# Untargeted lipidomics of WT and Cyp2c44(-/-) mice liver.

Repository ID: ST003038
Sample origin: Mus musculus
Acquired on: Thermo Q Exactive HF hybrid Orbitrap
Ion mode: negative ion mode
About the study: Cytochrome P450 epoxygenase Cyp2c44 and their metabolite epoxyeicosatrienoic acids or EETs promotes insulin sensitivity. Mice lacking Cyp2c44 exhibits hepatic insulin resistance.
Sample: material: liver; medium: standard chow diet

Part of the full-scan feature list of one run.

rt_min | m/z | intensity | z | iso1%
5.79 | 427.3067 | 2.4e5 | - | -
5.79 | 381.2653 | 2.2e5 | - | -
5.81 | 426.3024 | 4.8e5 | - | -
5.81 | 578.3456 | 3.4e5 | - | -
5.81 | 503.2509 | 3.2e5 | - | -
5.81 | 544.3192 | 2.2e5 | - | -
5.81 | 592.3259 | 2.2e5 | - | -
5.81 | 200.1197 | 1.2e5 | - | -
5.83 | 667.3080 | 4.2e5 | 1 | 29
5.83 | 906.5374 | 2.0e5 | 1 | 66
5.85 | 785.4105 | 1.0e6 | 1 | 43
5.85 | 602.3486 | 9.0e5 | - | -
5.85 | 683.3414 | 2.1e5 | - | -
5.85 | 511.3051 | 1.8e5 | - | -
5.85 | 978.5213 | 1.6e5 | - | -
5.85 | 638.3696 | 1.2e5 | - | -
5.87 | 604.3259 | 3.6e5 | - | -
5.87 | 680.4157 | 2.3e5 | - | -
5.87 | 530.3705 | 2.2e5 | - | -
5.89 | 312.2553 | 9.7e5 | - | -
5.89 | 704.4147 | 5.6e5 | - | -
5.89 | 489.2764 | 2.5e5 | - | -
5.89 | 620.3575 | 1.5e5 | - | -
5.89 | 227.1293 | 1.4e5 | - | -
5.89 | 269.1398 | 1.3e5 | - | -
5.90 | 245.1033 | 1.3e6 | - | -
5.90 | 567.4270 | 8.5e5 | - | -
5.90 | 608.3208 | 8.4e5 | 1 | 30
5.90 | 265.1483 | 8.2e5 | - | -
5.90 | 473.2835 | 7.5e5 | - | -
5.90 | 509.3856 | 7.4e5 | - | -
5.90 | 539.3965 | 6.8e5 | - | -
5.90 | 614.3465 | 6.5e5 | - | -
5.90 | 422.1414 | 6.2e5 | 1 | 31
5.90 | 465.3592 | 6.1e5 | 1 | 29
5.90 | 323.2237 | 5.8e5 | - | -
5.90 | 287.1143 | 5.4e5 | - | -
5.90 | 375.1670 | 5.4e5 | - | -
5.90 | 497.3857 | 5.3e5 | - | -
5.90 | 444.3128 | 5.2e5 | - | -
5.90 | 411.3124 | 5.1e5 | - | -
5.90 | 331.1409 | 5.1e5 | - | -
5.90 | 469.3542 | 5.0e5 | - | -
5.90 | 329.1615 | 4.9e5 | - | -
5.90 | 403.1984 | 4.8e5 | - | -
5.90 | 301.1302 | 4.5e5 | - | -
5.90 | 397.2601 | 4.4e5 | - | -
5.90 | 419.1937 | 4.4e5 | - | -
5.90 | 383.3177 | 4.2e5 | - | -
5.90 | 525.3821 | 4.1e5 | - | -
5.90 | 255.0879 | 4.1e5 | - | -
5.90 | 495.3710 | 4.1e5 | - | -
5.90 | 618.3417 | 4.1e5 | - | -
5.90 | 655.4791 | 4.0e5 | 1 | 40
5.90 | 715.3686 | 3.9e5 | - | -
5.90 | 373.1877 | 3.8e5 | - | -
5.90 | 696.3734 | 3.7e5 | - | -
5.90 | 481.3543 | 3.7e5 | - | -
5.90 | 565.4115 | 3.6e5 | - | -
5.90 | 317.1613 | 3.6e5 | - | -
5.90 | 412.1123 | 3.6e5 | - | -
5.90 | 451.3436 | 3.6e5 | - | -
5.90 | 897.4942 | 3.5e5 | - | -
5.90 | 387.1673 | 3.5e5 | - | -
5.90 | 639.4480 | 3.5e5 | - | -
5.90 | 357.1568 | 3.5e5 | - | -
5.90 | 485.3858 | 3.4e5 | - | -
5.90 | 585.4380 | 3.3e5 | - | -
5.90 | 343.1406 | 3.3e5 | - | -
5.90 | 512.4043 | 3.3e5 | - | -
5.90 | 401.1826 | 3.2e5 | - | -
5.90 | 259.0826 | 3.1e5 | - | -
5.90 | 595.4222 | 3.1e5 | - | -
5.90 | 433.2088 | 3.1e5 | - | -
5.90 | 329.1253 | 3.1e5 | - | -
5.90 | 417.1779 | 3.1e5 | - | -
5.90 | 371.1721 | 3.1e5 | - | -
5.90 | 285.0987 | 3.1e5 | - | -
5.90 | 413.3286 | 3.0e5 | - | -
5.90 | 403.1624 | 3.0e5 | - | -
5.90 | 461.2406 | 3.0e5 | - | -
5.90 | 609.4375 | 2.9e5 | - | -
5.90 | 309.1745 | 2.9e5 | - | -
5.90 | 341.2705 | 2.9e5 | - | -
5.90 | 431.1932 | 2.8e5 | - | -
5.90 | 355.2863 | 2.8e5 | - | -
5.90 | 427.3799 | 2.8e5 | - | -
5.90 | 417.2141 | 2.8e5 | - | -
5.90 | 551.3969 | 2.8e5 | - | -
5.90 | 299.1872 | 2.7e5 | - | -
5.90 | 313.1306 | 2.7e5 | - | -
5.90 | 477.2349 | 2.7e5 | - | -
5.90 | 491.3747 | 2.7e5 | - | -
5.90 | 229.0720 | 2.7e5 | - | -
5.90 | 301.0937 | 2.6e5 | - | -
5.90 | 459.2247 | 2.6e5 | - | -
5.90 | 293.1794 | 2.6e5 | - | -
5.90 | 524.4042 | 2.6e5 | - | -
5.90 | 445.2453 | 2.5e5 | - | -
5.90 | 521.3857 | 2.5e5 | - | -
5.90 | 447.2246 | 2.5e5 | - | -
5.90 | 333.1566 | 2.5e5 | - | -
5.90 | 271.0829 | 2.5e5 | - | -
5.90 | 469.2809 | 2.5e5 | - | -
5.90 | 627.4473 | 2.4e5 | - | -
5.90 | 429.2140 | 2.4e5 | - | -
5.90 | 385.2971 | 2.4e5 | - | -
5.90 | 557.4069 | 2.4e5 | - | -
5.90 | 297.1354 | 2.4e5 | - | -
5.90 | 710.3899 | 2.4e5 | - | -
5.90 | 248.9608 | 2.3e5 | - | -
5.90 | 367.2862 | 2.3e5 | - | -
5.90 | 365.1377 | 2.3e5 | - | -
5.90 | 333.1206 | 2.2e5 | - | -
5.90 | 341.1616 | 2.2e5 | - | -
5.90 | 303.1458 | 2.2e5 | - | -
5.90 | 215.0566 | 2.2e5 | - | -
5.90 | 435.1892 | 2.1e5 | - | -
5.90 | 269.1762 | 2.0e5 | - | -
5.90 | 695.4742 | 2.0e5 | - | -
5.90 | 243.1604 | 2.0e5 | - | -
5.90 | 415.2352 | 2.0e5 | - | -
5.90 | 611.4178 | 1.9e5 | - | -
5.90 | 247.1190 | 1.9e5 | - | -
5.90 | 385.1878 | 1.9e5 | - | -
5.90 | 301.1665 | 1.9e5 | - | -
5.90 | 709.4899 | 1.9e5 | - | -
5.90 | 401.2186 | 1.9e5 | - | -
5.90 | 352.2867 | 1.8e5 | - | -
5.90 | 355.1406 | 1.8e5 | - | -
5.90 | 297.0992 | 1.8e5 | - | -
5.90 | 345.1202 | 1.8e5 | - | -
5.90 | 511.3673 | 1.8e5 | - | -
5.90 | 624.4568 | 1.7e5 | - | -
5.90 | 285.1714 | 1.7e5 | - | -
5.90 | 351.1218 | 1.7e5 | - | -
5.90 | 231.1241 | 1.7e5 | - | -
5.90 | 669.4225 | 1.7e5 | - | -
5.90 | 291.1456 | 1.7e5 | - | -
5.90 | 361.1878 | 1.6e5 | - | -
5.90 | 357.1202 | 1.5e5 | - | -
5.90 | 285.2441 | 1.5e5 | - | -
5.90 | 753.5163 | 1.5e5 | - | -
5.90 | 665.4639 | 1.4e5 | - | -
5.90 | 637.4326 | 1.4e5 | - | -
5.90 | 443.1930 | 1.4e5 | - | -
5.90 | 655.4421 | 1.4e5 | - | -
5.90 | 916.4820 | 1.4e5 | - | -
5.90 | 657.4932 | 1.4e5 | - | -
5.90 | 457.3184 | 1.3e5 | - | -
5.92 | 382.2971 | 1.2e6 | - | -
5.92 | 389.2474 | 1.2e6 | - | -
5.92 | 415.2711 | 1.1e6 | - | -
5.92 | 365.2378 | 1.1e6 | - | -
5.92 | 347.2602 | 9.7e5 | - | -
5.92 | 439.3437 | 9.0e5 | - | -
5.92 | 462.3000 | 6.8e5 | - | -
5.92 | 580.3624 | 5.7e5 | 1 | 36
5.92 | 465.3958 | 4.7e5 | - | -
5.92 | 604.3622 | 4.7e5 | - | -
5.92 | 757.4147 | 3.7e5 | 1 | 40
5.92 | 792.4686 | 3.5e5 | 1 | 44
5.92 | 503.3521 | 3.4e5 | - | -
5.92 | 435.3485 | 3.4e5 | - | -
5.92 | 653.4276 | 2.8e5 | - | -
5.92 | 333.2210 | 2.5e5 | - | -
5.92 | 409.1645 | 1.9e5 | - | -
5.92 | 946.5323 | 1.8e5 | - | -
5.92 | 259.1554 | 1.6e5 | - | -
5.92 | 473.3407 | 1.6e5 | - | -
5.92 | 543.3908 | 1.4e5 | - | -
5.92 | 355.1772 | 1.4e5 | - | -
5.92 | 529.3681 | 1.4e5 | - | -
5.92 | 271.1919 | 1.4e5 | - | -
5.92 | 297.1717 | 1.3e5 | - | -
5.94 | 628.3623 | 3.2e5 | - | -
5.96 | 716.4154 | 6.2e5 | - | -
5.96 | 622.3355 | 3.6e5 | - | -
5.96 | 770.4627 | 2.6e5 | - | -
5.98 | 387.2761 | 6.5e5 | - | -
5.98 | 343.2498 | 3.9e5 | - | -
5.98 | 367.3225 | 3.4e5 | - | -
5.98 | 640.3636 | 1.8e5 | - | -
5.98 | 369.3381 | 1.6e5 | - | -
5.98 | 904.5220 | 1.3e5 | - | -
5.98 | 706.4283 | 1.1e5 | - | -
5.98 | 595.4949 | 1.1e5 | - | -
6.00 | 338.2710 | 9.5e5 | - | -
6.00 | 559.3215 | 5.0e5 | - | -
6.00 | 463.2912 | 2.0e5 | - | -
6.00 | 736.4062 | 1.7e5 | - | -
6.02 | 464.3151 | 6.4e5 | 1 | 31
6.04 | 704.4149 | 7.3e5 | 1 | 39
6.04 | 603.3547 | 3.3e5 | - | -
6.04 | 912.5284 | 1.1e5 | - | -
6.06 | 694.4307 | 7.2e5 | 1 | 40
6.06 | 492.3105 | 4.8e5 | - | -
6.10 | 425.3281 | 1.1e6 | 1 | 39
6.10 | 315.2338 | 8.3e5 | - | -
6.10 | 415.2712 | 7.0e5 | - | -
